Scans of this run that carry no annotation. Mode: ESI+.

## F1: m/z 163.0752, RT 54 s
Peak m/z:
105.0314, 163.0736, 91.0367, 145.0829, 103.0534, 99.0782, 98.1034, 146.0879, 127.0775, 128.0780, 145.0997, 147.1181, 77.8745, 147.0892
abundance:
999, 814, 229, 229, 207, 200, 193, 193, 185, 182, 171, 164, 156, 153

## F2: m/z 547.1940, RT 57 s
Peak m/z:
337.1050, 233.0759, 338.1081, 337.1514, 270.3109, 303.1062, 234.0812, 393.9755, 338.1404, 181.0927, 287.0109, 340.0037, 233.0289, 347.1446
abundance:
999, 447, 429, 77, 70, 65, 63, 61, 60, 57, 56, 54, 53, 53

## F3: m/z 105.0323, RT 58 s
Peak m/z:
105.0323, 101.0291
abundance:
999, 98

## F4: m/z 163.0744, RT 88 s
Peak m/z:
163.0763, 105.0332, 120.9841, 106.0740, 128.0036, 136.0755, 97.9891, 146.0902, 91.0518, 150.8376, 131.0477, 133.0959, 129.0561, 125.9874
abundance:
999, 938, 411, 400, 361, 322, 305, 289, 278, 278, 261, 205, 200, 178

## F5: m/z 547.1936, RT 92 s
Peak m/z:
337.1052, 338.1082, 233.0789, 339.1139, 337.1430, 234.0948, 290.0663, 386.1540, 388.0666, 339.1435, 545.2967, 278.2976, 359.2379, 482.0345
abundance:
999, 300, 102, 70, 67, 56, 53, 52, 52, 49, 49, 47, 46, 46

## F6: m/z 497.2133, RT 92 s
Peak m/z:
337.1041, 338.1091, 185.0793, 194.0555, 209.0770, 336.2489, 347.1376, 227.0227, 133.0502, 336.7740, 317.1288, 177.0119, 115.0382, 198.0917
abundance:
999, 295, 195, 85, 74, 58, 58, 48, 47, 46, 45, 44, 44, 44

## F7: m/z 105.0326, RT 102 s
Peak m/z:
105.0319, 101.5252, 94.1488, 95.0673, 103.1602
abundance:
999, 267, 199, 34, 34

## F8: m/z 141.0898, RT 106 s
Peak m/z:
141.0916, 97.0640, 123.0769, 118.0417, 121.0476, 97.0273, 124.1113, 99.0765, 82.0247, 137.0583, 139.0483, 95.0865, 96.0877, 114.0989
abundance:
999, 302, 160, 140, 122, 113, 113, 106, 101, 101, 100, 98, 91, 88

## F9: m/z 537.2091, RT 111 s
Peak m/z:
337.1067, 338.1067, 225.1097, 366.1384, 365.1348, 370.0553, 338.1579, 336.8654, 373.1193, 336.1032, 431.1409, 226.1131, 237.0514, 190.1240
abundance:
999, 302, 222, 79, 78, 62, 61, 61, 61, 59, 58, 56, 56, 55

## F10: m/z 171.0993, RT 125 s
Peak m/z:
171.0989, 153.0925, 127.0821, 152.0803, 96.0603, 99.0486, 168.0665, 165.0137, 155.1032, 113.0902, 141.0524, 125.0918, 160.0666, 108.0898
abundance:
999, 173, 124, 102, 88, 86, 85, 79, 77, 72, 66, 65, 65, 62

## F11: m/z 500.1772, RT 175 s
Peak m/z:
181.0495, 343.1010, 182.0523, 325.0908, 209.1540, 199.0590, 149.1287, 191.1404, 137.0976, 344.1091, 183.0561, 283.1532, 285.1043, 95.0480
abundance:
999, 189, 115, 102, 100, 83, 80, 77, 71, 55, 47, 45, 45, 44

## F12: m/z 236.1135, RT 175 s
Peak m/z:
159.0648, 219.1003, 236.1159, 125.0965, 218.1286, 173.1158, 219.1386, 136.0500, 114.9541, 158.9371, 161.0972, 201.1123, 94.0332, 105.0315
abundance:
999, 117, 90, 84, 78, 68, 68, 68, 66, 63, 51, 50, 49, 49

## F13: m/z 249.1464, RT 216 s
Peak m/z:
249.1459, 215.1442, 97.0654, 220.0943, 193.1260, 203.0918, 233.1492, 191.1462, 229.0759, 168.1103, 145.1018, 173.1153, 186.1131, 189.1519
abundance:
999, 75, 72, 71, 66, 64, 62, 59, 58, 56, 55, 54, 54, 54

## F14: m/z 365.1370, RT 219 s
Peak m/z:
365.1351, 363.1815, 203.1061, 349.2024, 331.1854, 309.0947, 149.1030, 181.0907, 127.0773, 293.2130, 157.0952, 124.0824, 345.2053, 156.1741
abundance:
999, 283, 176, 171, 163, 148, 143, 137, 130, 129, 127, 126, 123, 121

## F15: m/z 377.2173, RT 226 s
Peak m/z:
359.2068, 341.1942, 360.2099, 217.1036, 121.0998, 245.1376, 189.1104, 231.1249, 375.1825, 139.0712, 227.1357, 185.1125, 361.1915, 153.0887
abundance:
999, 893, 801, 737, 636, 580, 571, 571, 557, 488, 488, 447, 447, 419

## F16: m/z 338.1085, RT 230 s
Peak m/z:
338.1081, 336.1892, 320.1822, 167.0861, 85.0277, 211.1017, 149.0581, 191.1174, 243.1550, 336.1605, 238.0562, 204.1812, 263.1291, 266.9317
abundance:
999, 442, 154, 123, 118, 116, 113, 113, 113, 113, 112, 110, 108, 108

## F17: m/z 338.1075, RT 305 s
Peak m/z:
338.1087, 141.0881, 336.2495, 336.2261, 207.1403, 157.0827, 109.1028, 198.9374, 155.1106, 304.2278, 121.0999, 165.0903, 163.0811, 191.9509
abundance:
999, 330, 195, 175, 163, 159, 151, 149, 145, 143, 137, 135, 133, 133

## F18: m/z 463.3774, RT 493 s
Peak m/z:
463.3751, 427.3564, 428.3583, 410.3501, 445.3712, 161.0817, 446.3673, 259.1647, 87.0430, 177.1651, 275.2645, 461.4100, 149.1380, 223.0978
abundance:
999, 793, 711, 658, 623, 611, 611, 447, 423, 423, 423, 423, 411, 411

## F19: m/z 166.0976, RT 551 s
Peak m/z:
166.0973, 124.0873, 125.0882, 141.9796, 82.0246, 124.9986, 148.0816, 151.1087, 120.0762, 107.0620, 125.0675, 151.0108, 105.9429, 86.9375
abundance:
999, 475, 238, 124, 116, 108, 94, 91, 89, 77, 69, 69, 66, 25

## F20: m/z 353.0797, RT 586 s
Peak m/z:
353.0812, 351.2135, 351.2670, 218.9220, 109.0966, 351.1339, 284.1009, 329.7733, 88.0736, 291.1966, 337.7009, 216.9242, 150.0620, 174.9206
abundance:
999, 842, 274, 237, 234, 227, 224, 220, 204, 204, 197, 187, 180, 170

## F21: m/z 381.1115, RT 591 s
Peak m/z:
363.3134, 148.0863, 379.2301, 239.0878, 339.1118, 115.9600, 292.8149, 204.1271, 315.1844, 176.0638, 205.1053, 379.1660, 379.2780, 269.1414
abundance:
999, 571, 450, 407, 400, 392, 378, 364, 321, 314, 307, 307, 300, 292

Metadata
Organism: Homo sapiens
MS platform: maXis
Study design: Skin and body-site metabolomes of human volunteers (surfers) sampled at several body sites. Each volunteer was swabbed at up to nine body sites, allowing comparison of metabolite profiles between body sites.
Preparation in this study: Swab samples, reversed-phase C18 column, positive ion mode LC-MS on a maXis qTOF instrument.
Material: swab, mouth
Method: C18 column, positive mode, maXis
Project: Surferbiome Morocco
Repository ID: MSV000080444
